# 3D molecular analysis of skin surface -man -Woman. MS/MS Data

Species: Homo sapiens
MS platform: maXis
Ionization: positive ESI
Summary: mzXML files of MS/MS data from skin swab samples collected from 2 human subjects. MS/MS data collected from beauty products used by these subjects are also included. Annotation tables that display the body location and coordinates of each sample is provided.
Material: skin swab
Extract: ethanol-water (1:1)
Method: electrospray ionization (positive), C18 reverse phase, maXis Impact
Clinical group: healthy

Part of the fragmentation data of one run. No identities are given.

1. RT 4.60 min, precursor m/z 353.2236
- Large (over 33%): 133.0988,150.1087,225.1041,270.1105,272.0936,306.2426,315.1959,319.2194,331.6748,351.2149

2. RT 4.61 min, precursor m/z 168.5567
- Large (over 33%): 105.0294,112.9871,113.9943,122.0938,134.9412,143.9906,149.9502,151.1469,153.9987,166.0571

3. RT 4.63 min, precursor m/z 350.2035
- Large (over 33%): 139.0492,191.0775,251.1642,283.0924,283.1594,292.1555,309.1543,310.8996,348.6738,350.2029

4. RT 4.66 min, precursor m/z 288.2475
- Large (over 33%): 252.2304,253.2313
- Medium (8 to 33%): 81.9239,107.0854,113.0655,117.1461,143.0727,161.0910,170.1617,223.2200

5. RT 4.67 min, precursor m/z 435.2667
- Large (over 33%): 433.2536,435.2704
- Medium (8 to 33%): 149.0597,208.0742,209.1206,249.1473,257.0697,289.0818,333.1268,433.2216

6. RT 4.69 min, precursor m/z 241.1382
- Large (over 33%): 171.1041,216.0590,222.1219,241.1371
- Medium (8 to 33%): 149.0159,163.0697,167.0719,177.0043,212.9051,239.1213

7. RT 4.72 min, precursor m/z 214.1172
- Large (over 33%): 90.8979,140.0343,149.0741,150.1160,192.0886,195.0961
- Medium (8 to 33%): 178.1420,181.1485

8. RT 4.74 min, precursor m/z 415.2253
- Large (over 33%): 255.7563,415.2311
- Medium (8 to 33%): 107.0502,109.0987,227.1202,261.1125,272.2772,285.1490,296.0673,372.1934

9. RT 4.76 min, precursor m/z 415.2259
- Large (over 33%): 117.0706,277.2324,285.1356,291.1901,305.2089,314.1402,317.1140,340.6776,348.1054,397.2127

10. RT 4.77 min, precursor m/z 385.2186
- Large (over 33%): 121.1039,211.0503,227.1633,237.1002,305.0838,349.2278,374.8861,383.1473,383.2091,383.2326

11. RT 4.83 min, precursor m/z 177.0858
- Large (over 33%): 117.0772,128.9503,167.9916,177.0852
- Medium (8 to 33%): 137.0732,142.9751,158.0062
- Small (up to 8%): 170.1838

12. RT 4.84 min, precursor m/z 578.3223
- Large (over 33%): 172.1341,221.1412,241.0798,253.0707,337.1035,338.1061,354.1140,488.1873,499.1323,575.3193
